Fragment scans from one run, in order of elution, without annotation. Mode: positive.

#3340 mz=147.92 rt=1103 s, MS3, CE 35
[101.9635,16];[129.9177,100]

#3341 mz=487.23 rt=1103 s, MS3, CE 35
[168.6650,11];[214.8935,27];[229.9873,40];[266.5351,21];[284.1331,13];[304.3954,30];[376.5327,31];[396.9725,26];[412.1505,52];[469.2852,100];[470.3324,99]

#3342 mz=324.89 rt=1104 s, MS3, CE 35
[162.8397,86];[271.3904,100];[289.0435,78];[306.9376,66]

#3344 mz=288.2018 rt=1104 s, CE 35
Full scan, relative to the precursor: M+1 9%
[156.1172,8];[157.0428,8];[157.9813,5];[175.0381,50];[213.0135,57];[228.1551,7];[229.1078,19];[242.0771,3];[253.1768,16];[254.2464,4];[270.2757,38];[271.1989,100];[278.8866,7]

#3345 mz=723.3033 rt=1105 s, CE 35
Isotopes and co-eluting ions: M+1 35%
[219.0532,100];[314.3890,11];[379.6683,21];[505.1142,22];[512.2159,8];[599.2115,12];[632.4095,46];[655.7496,36];[686.7213,19];[687.5485,23];[704.2331,7];[705.3577,19];[707.6747,24]

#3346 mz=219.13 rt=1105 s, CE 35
[132.0683,34];[173.0375,70];[201.0407,100]

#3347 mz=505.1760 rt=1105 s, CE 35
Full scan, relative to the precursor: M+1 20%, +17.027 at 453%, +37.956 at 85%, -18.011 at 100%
[162.9900,10];[259.1093,8];[325.0281,15];[343.0133,26];[391.4060,9];[394.3485,10];[400.0000,50];[412.2432,30];[430.2599,23];[469.1955,54];[470.1446,11];[486.5869,45];[487.2836,100];[495.7049,10]

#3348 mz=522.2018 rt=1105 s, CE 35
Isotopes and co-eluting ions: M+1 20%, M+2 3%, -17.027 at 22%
[226.9759,7];[325.0536,21];[326.0104,10];[343.1729,13];[344.0402,16];[351.9111,9];[390.0943,5];[458.3769,6];[487.2560,23];[488.0222,100];[504.2396,13];[505.3881,52];[506.0311,63];[514.2302,15]

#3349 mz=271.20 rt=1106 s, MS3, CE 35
[156.1239,19];[158.0632,12];[208.2533,4];[225.2157,23];[228.1019,100];[254.2160,41]

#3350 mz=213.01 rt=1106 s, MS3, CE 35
[157.0299,3];[185.1308,100]

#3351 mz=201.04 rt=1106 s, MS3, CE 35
[85.8620,3];[128.1106,4];[155.0149,7];[172.4613,15];[173.1342,100];[183.5009,4]

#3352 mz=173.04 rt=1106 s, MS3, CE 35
[69.9955,4];[85.8789,38];[86.9634,100];[116.9531,4];[127.9795,59];[143.0794,7];[155.4448,6]

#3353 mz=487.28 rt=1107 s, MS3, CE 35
[312.2427,5];[341.3169,7];[352.0976,6];[354.2794,4];[382.3239,19];[399.1480,8];[412.1246,12];[434.1693,9];[441.2324,4];[443.5226,6];[451.4609,11];[452.4773,12];[469.2371,100];[470.2524,78]

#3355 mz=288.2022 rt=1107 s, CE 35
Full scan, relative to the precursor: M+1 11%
[156.0762,9];[156.9990,9];[158.0575,8];[175.0508,42];[213.1255,22];[228.1917,8];[229.2429,15];[253.1445,16];[254.2914,3];[270.2540,30];[271.1894,100];[279.0620,4]

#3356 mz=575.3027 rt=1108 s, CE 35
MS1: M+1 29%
[217.0537,11];[226.9636,9];[234.1396,4];[313.1188,5];[330.1229,5];[331.2111,27];[342.3212,6];[349.1242,48];[425.1935,14];[443.2429,91];[462.3497,4];[539.2734,7];[557.3246,100];[558.3671,24]

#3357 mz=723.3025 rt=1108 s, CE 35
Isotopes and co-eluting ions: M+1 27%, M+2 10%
[219.1135,100];[383.4689,10];[482.2792,25];[493.4304,12];[507.0391,21];[541.3257,8];[544.4106,37];[573.3856,7];[589.3005,11];[594.6033,17];[603.4495,35];[643.1426,7];[668.3970,10];[705.3027,23]

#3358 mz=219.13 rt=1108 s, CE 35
[132.1025,34];[173.0940,66];[201.1207,100]

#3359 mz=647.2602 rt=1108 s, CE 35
[258.1419,8];[276.0988,9];[372.1596,17];[390.2061,9];[465.2275,17];[466.3090,22];[483.2123,89];[484.2532,14];[501.1270,74];[519.2622,26];[611.3616,16];[612.3207,13];[629.3007,100];[630.2943,21]

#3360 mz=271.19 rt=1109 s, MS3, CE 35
[111.9426,5];[139.9639,5];[156.0325,20];[158.1186,15];[182.1802,3];[208.1220,4];[211.1729,4];[225.1087,28];[228.2284,100];[253.5596,4];[254.1732,37]

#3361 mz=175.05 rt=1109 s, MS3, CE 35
[60.0584,10];[69.9014,10];[112.0332,17];[115.9551,46];[129.9969,36];[140.0593,8];[157.0686,100];[158.0992,68]

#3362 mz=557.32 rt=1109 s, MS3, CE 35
[227.1611,4];[244.0668,4];[313.2125,7];[314.1503,4];[331.1199,100];[425.3549,4];[443.4417,7];[444.2363,6];[522.4446,4];[539.3851,15];[540.2135,19]

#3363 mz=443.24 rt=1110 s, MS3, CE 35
[130.0553,5];[199.0626,25];[217.1122,100];[227.1589,42];[267.0200,4];[312.0929,7];[330.2365,24];[342.1774,34];[397.4847,3];[415.1544,9];[425.2758,27]

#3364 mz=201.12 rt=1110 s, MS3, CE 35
[155.1149,5];[172.1630,6];[173.1131,100];[183.0550,3];[184.0165,4]

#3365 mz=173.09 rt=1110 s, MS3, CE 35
[85.9808,42];[86.9069,100];[116.9006,7];[128.0145,65];[143.1184,7];[155.0310,5];[156.0935,10]

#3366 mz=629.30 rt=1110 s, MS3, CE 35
[354.2119,6];[390.5475,6];[438.5035,4];[465.0671,3];[483.3254,100];[484.1899,4];[530.0017,6];[531.4412,4];[585.5857,5];[593.6082,6];[594.7015,6];[611.2970,57];[611.9821,5];[612.5872,5]

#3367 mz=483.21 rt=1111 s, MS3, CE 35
[186.9784,6];[244.1101,100];[283.0742,9];[284.1880,4];[297.0815,45];[301.1131,9];[308.3705,4];[354.0774,65];[448.4545,6];[455.2146,8];[465.2238,55];[466.2851,66]

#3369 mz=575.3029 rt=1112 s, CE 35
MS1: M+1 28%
[216.9994,9];[227.1567,6];[234.1086,7];[288.3158,22];[329.9976,7];[331.1838,22];[342.1629,9];[349.1962,52];[425.3105,12];[443.1836,99];[539.4103,7];[540.3225,5];[557.3261,100];[558.2891,20]

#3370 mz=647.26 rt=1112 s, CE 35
[244.1667,19];[354.0438,7];[373.2372,15];[390.2115,12];[465.4001,14];[466.3375,15];[483.2176,93];[501.2305,65];[502.2349,7];[519.2883,16];[611.3059,32];[612.2367,16];[629.2883,100];[630.3541,20]

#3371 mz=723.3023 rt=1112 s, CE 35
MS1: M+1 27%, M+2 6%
[219.1159,100];[312.9537,7];[324.7721,8];[436.5282,6];[484.2402,6];[505.2665,11];[507.2621,11];[561.1208,7];[641.9665,11];[666.9445,6];[669.5387,8];[686.2285,13];[704.5140,30];[705.3795,31]

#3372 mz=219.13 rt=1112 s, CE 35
[131.9645,35];[173.1257,68];[201.0257,100]

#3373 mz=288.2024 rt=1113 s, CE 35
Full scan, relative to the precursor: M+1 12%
[156.0804,10];[157.0936,12];[158.1362,8];[175.1107,46];[176.1795,7];[229.2507,17];[230.2136,5];[253.2264,12];[254.1840,8];[270.2511,21];[271.2282,100];[272.1889,35]

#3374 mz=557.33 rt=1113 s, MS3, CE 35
[227.1114,5];[244.1215,3];[251.0788,5];[285.2752,6];[300.3120,3];[313.1423,7];[314.1257,6];[331.2000,100];[357.6086,4];[443.4529,9];[444.2316,19];[522.4017,4];[539.3010,19];[540.2925,24]

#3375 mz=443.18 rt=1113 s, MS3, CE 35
[130.0510,5];[199.1474,29];[217.1000,100];[227.1063,28];[267.1124,5];[312.1784,5];[330.1706,23];[340.2367,3];[342.2726,49];[399.2871,6];[415.4278,9];[425.1403,48]

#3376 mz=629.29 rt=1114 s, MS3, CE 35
[387.4866,9];[390.3879,6];[420.1892,10];[438.2287,7];[465.1641,19];[466.2220,24];[483.2761,100];[500.9753,7];[506.6118,6];[540.5606,11];[554.0150,7];[611.0621,41];[612.1693,35];[613.5558,5]

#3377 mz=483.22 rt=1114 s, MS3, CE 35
[216.1205,5];[222.9479,14];[225.6981,11];[244.1317,73];[297.1648,5];[300.8510,12];[308.9226,11];[326.1429,10];[337.3271,10];[354.2192,61];[385.4823,5];[448.3358,6];[465.2503,100];[466.1784,66]

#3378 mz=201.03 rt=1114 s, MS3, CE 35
[155.0896,10];[171.9850,3];[173.0221,100];[182.9425,4]

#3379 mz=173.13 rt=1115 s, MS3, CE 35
[85.9909,57];[86.9763,100];[128.0759,57];[143.1132,8];[155.9286,12]

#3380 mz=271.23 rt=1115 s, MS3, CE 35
[112.1064,4];[140.1050,3];[156.0241,16];[158.0214,16];[208.1401,4];[210.2013,5];[211.1367,3];[212.1773,7];[225.2424,20];[228.1143,100];[229.0610,3];[254.1181,53]

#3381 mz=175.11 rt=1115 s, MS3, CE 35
[59.9115,19];[69.5494,4];[116.0369,30];[130.0349,21];[140.1354,7];[157.0613,66];[157.9750,100]

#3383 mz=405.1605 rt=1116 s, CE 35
[231.0616,100];[288.2933,82];[387.2812,22]

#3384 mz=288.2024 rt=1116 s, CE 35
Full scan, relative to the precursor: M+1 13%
[140.0138,3];[156.0873,9];[157.0488,13];[158.1317,9];[175.0665,44];[176.1591,11];[228.1854,6];[229.2176,17];[230.1848,7];[253.1958,12];[254.1837,9];[270.2540,21];[271.2075,100];[272.1968,49]

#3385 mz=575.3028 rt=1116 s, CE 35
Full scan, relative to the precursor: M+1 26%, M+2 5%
[217.0680,6];[234.1393,5];[258.2134,4];[288.2647,41];[313.1038,8];[331.1221,29];[342.2579,10];[349.1368,40];[425.1411,13];[443.2543,88];[539.2637,5];[540.3077,5];[557.2701,100];[558.2946,19]

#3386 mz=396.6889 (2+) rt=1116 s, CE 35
[155.9409,14];[249.0512,34];[250.0912,52];[251.0787,12];[292.0198,22];[293.4796,12];[351.2125,14];[353.8990,17];[361.1609,17];[378.3025,100];[379.3096,48];[380.1892,23];[387.5377,40];[388.4094,14]

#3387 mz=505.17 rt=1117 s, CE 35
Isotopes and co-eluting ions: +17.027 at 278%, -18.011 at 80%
[226.0655,10];[254.2335,12];[262.1964,15];[263.1998,18];[324.9313,15];[341.1862,8];[358.2690,17];[359.3064,14];[468.7177,16];[469.3313,27];[470.3178,14];[486.2407,48];[487.2298,100];[488.2520,11]

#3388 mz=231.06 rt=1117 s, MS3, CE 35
[69.9586,100];[115.9837,5];[185.2187,3];[213.1149,42]

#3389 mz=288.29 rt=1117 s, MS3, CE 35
[156.0405,9];[157.0263,6];[158.1768,4];[175.1303,55];[228.1746,8];[229.1696,20];[242.2350,3];[253.1729,15];[270.2457,41];[271.2843,100]

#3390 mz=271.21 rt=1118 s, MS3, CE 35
[112.0040,4];[139.9876,6];[156.0159,17];[157.9875,18];[208.2298,5];[210.1681,4];[211.1862,6];[212.1504,12];[225.2724,21];[228.1628,100];[229.2818,4];[254.1548,57]

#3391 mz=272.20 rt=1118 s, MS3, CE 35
[140.0335,4];[141.1327,4];[156.1779,17];[157.1110,15];[158.0204,10];[159.0572,10];[209.2697,11];[211.1474,6];[212.1148,4];[226.2489,43];[228.1904,16];[229.2238,100];[254.0781,4];[255.2515,46]

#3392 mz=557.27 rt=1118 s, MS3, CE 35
[224.0781,3];[226.1995,4];[227.0281,11];[243.9880,5];[285.3536,4];[313.0216,5];[314.1650,7];[331.2101,100];[386.6893,4];[428.2844,3];[443.4471,10];[444.1996,13];[539.0699,23];[540.2601,22]

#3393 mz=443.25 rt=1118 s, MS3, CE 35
[129.9718,9];[216.3667,41];[217.0732,100];[226.1172,12];[227.1687,9];[330.0506,86];[340.4424,6];[342.1270,47];[425.2699,66]

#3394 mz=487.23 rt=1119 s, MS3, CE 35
[152.8547,10];[254.1949,24];[267.3662,17];[277.0042,15];[285.3935,20];[286.2414,20];[296.6681,15];[352.1947,48];[399.5691,8];[412.2066,14];[443.3676,20];[451.3349,24];[469.6977,100];[470.5471,17]

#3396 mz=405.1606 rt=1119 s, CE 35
[231.0526,100];[288.3245,19];[387.1272,20]

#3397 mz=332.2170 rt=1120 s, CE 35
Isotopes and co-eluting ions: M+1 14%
[185.1125,7];[213.0236,100];[243.1709,12];[314.2179,79];[323.3768,6]

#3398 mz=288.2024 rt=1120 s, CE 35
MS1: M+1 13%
[156.0673,9];[157.0284,11];[158.0502,9];[159.0978,5];[175.0708,49];[176.0527,10];[186.9460,8];[229.1478,15];[230.2824,7];[253.1493,10];[254.1317,7];[270.3203,25];[271.2098,100];[272.2160,48]

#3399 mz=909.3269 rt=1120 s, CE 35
[405.3062,29];[437.2770,100];[438.3608,14];[487.3892,8];[531.3974,12];[648.4045,15];[701.2935,11];[710.7841,8];[765.4385,11];[844.7809,10];[845.7452,9];[881.3874,21];[890.3126,15];[891.4879,12]

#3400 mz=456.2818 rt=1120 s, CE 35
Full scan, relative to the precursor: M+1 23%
[147.0060,4];[244.0879,100];[276.0487,3];[277.0540,4];[347.0898,4];[348.0955,13];[425.9737,6];[438.3143,17];[447.0825,13]

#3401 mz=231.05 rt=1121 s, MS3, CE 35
[67.7584,5];[69.8912,100];[116.1985,3];[213.0719,48]

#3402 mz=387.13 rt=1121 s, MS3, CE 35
[195.1174,20];[200.9558,5];[216.0147,4];[224.0621,7];[226.1089,7];[231.2364,8];[240.1803,10];[298.1391,10];[310.3219,4];[328.1883,62];[344.1057,20];[357.2949,100];[369.2373,83];[370.1087,4]

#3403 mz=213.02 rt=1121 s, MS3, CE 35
[185.0276,100]

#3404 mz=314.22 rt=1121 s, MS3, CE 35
[166.9914,4];[201.1127,100];[215.2231,12];[229.2474,17];[243.1101,76];[296.1406,16];[297.1900,13]

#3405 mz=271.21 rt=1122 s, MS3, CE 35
[111.9368,4];[139.9789,5];[156.0849,19];[158.0755,14];[208.2052,5];[210.2256,4];[211.0917,5];[212.1439,14];[225.1658,24];[228.2204,100];[254.1564,52]

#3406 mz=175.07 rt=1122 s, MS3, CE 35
[59.9885,19];[112.0211,11];[113.9270,3];[116.0548,27];[130.0663,30];[139.8822,4];[157.0483,74];[157.9821,100]

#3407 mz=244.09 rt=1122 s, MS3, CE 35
[129.9507,18];[147.0234,99];[225.9927,7];[227.0554,100]

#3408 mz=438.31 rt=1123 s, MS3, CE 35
[162.0428,13];[163.1104,15];[181.0092,8];[185.8740,14];[187.1491,13];[276.2997,58];[277.1366,100];[289.3080,10];[372.2370,8];[408.9079,9];[417.6025,13];[420.2473,8];[421.1962,17];[429.2473,23]

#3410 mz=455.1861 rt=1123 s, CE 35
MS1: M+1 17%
[186.0548,3];[188.0116,10];[276.0334,39];[287.1105,18];[294.0552,13];[347.1804,92];[365.0730,9];[377.8403,3];[425.9778,3];[437.0734,100];[447.1211,14]

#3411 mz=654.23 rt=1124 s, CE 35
[325.0473,96];[342.7542,12];[412.3619,7];[426.5016,5];[468.2706,5];[486.2956,6];[487.0358,100];[504.9416,14];[587.4984,6];[618.1996,5];[626.8748,7];[635.3952,18];[636.3992,35];[637.4206,11]

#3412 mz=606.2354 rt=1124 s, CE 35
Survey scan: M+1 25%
[347.0681,5];[437.1191,8];[455.1382,100]

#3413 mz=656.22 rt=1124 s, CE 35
[324.8123,21];[326.8481,11];[406.3730,15];[442.2087,11];[483.7044,16];[518.3719,9];[593.5299,10];[611.5314,14];[623.2828,11];[637.8421,100];[638.6830,55];[639.4457,71];[640.4014,40];[641.0532,11]

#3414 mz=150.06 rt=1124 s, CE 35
[103.9771,29];[132.9817,100]

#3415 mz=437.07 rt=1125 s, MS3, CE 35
[138.0504,6];[162.0657,13];[167.9342,8];[180.0958,7];[185.9420,18];[276.1141,100];[288.1895,4];[347.2051,11]

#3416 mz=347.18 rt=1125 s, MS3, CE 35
[162.1292,5];[188.0513,100];[269.2703,6];[287.1210,81];[288.2894,4];[329.2487,4]

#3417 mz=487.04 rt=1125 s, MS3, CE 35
[212.2133,100];[324.6777,80]

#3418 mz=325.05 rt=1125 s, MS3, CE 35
[278.9203,100]

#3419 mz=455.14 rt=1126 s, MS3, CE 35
[162.0785,5];[203.9227,3];[276.1132,34];[287.1049,10];[294.0587,5];[347.2285,100];[365.1435,8];[437.0923,77]

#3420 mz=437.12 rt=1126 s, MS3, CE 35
[166.3709,55];[174.6192,41];[410.2595,81];[435.2601,100]

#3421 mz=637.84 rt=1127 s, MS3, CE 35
[231.2652,26];[323.0425,39];[430.2012,33];[442.3425,46];[483.3267,35];[491.4609,41];[507.2267,55];[520.3931,44];[522.4965,37];[523.3505,29];[590.6749,38];[619.5191,26];[620.3925,100];[621.3530,49]

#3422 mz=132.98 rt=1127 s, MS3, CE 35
[60.9557,15];[74.8453,13];[84.8552,32];[86.9248,100];[88.8642,7];[104.8387,73]

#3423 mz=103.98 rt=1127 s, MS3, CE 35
[55.8693,100]

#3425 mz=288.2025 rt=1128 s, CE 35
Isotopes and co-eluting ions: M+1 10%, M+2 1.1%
[156.1314,5];[157.0756,6];[157.9597,5];[175.0349,34];[228.2211,6];[229.1825,13];[253.1068,7];[270.1737,18];[271.1965,100]

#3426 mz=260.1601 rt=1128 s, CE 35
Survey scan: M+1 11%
[83.9904,4];[129.0236,34];[129.9712,7];[146.9730,76];[171.0604,4];[225.0866,8];[242.2445,29];[243.1167,100]

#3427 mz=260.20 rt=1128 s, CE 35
[83.9683,5];[128.9853,34];[130.0439,8];[146.9414,75];[170.9982,5];[225.1120,9];[242.1956,28];[243.1208,100]

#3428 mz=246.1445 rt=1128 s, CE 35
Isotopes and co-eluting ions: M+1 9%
[132.9356,28];[156.8841,22];[171.0623,4];[228.1517,84];[229.1636,100]

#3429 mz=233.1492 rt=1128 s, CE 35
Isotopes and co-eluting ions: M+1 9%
[86.0031,19];[120.0084,4];[215.0504,100]

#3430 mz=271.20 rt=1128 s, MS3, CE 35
[139.9737,5];[156.0633,15];[158.1452,20];[208.2107,6];[225.1532,23];[228.1859,100];[253.1028,4];[254.2536,35]

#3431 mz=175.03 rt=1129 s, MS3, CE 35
[59.9414,11];[69.9993,4];[72.0594,3];[111.9785,3];[115.2991,3];[116.0612,30];[130.1608,32];[132.9358,3];[139.9478,4];[157.0258,70];[158.0765,100]

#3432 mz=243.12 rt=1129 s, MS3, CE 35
[83.8955,22];[86.0072,69];[97.2640,5];[130.0333,3];[215.2110,39];[226.0877,100]

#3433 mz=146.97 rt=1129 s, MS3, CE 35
[129.9933,100]

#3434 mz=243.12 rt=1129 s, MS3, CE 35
[83.9632,25];[85.8789,50];[197.0488,5];[215.1119,26];[225.1333,6];[226.0116,100]

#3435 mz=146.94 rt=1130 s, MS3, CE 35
[129.9456,100]

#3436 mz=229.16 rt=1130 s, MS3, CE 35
[85.9849,10];[118.1074,7];[183.0723,100];[185.2601,4];[201.0642,5];[211.0697,73];[212.1382,3]

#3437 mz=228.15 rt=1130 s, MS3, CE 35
[82.9913,6];[129.0457,5];[182.0226,100];[210.3515,4];[211.1228,3]

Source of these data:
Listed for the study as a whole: food metagenome, blank sample
Instrument: LTQ-FT (Thermo Fisher Scientific)
Sample: food: Natto; organism: food metagenome
Title: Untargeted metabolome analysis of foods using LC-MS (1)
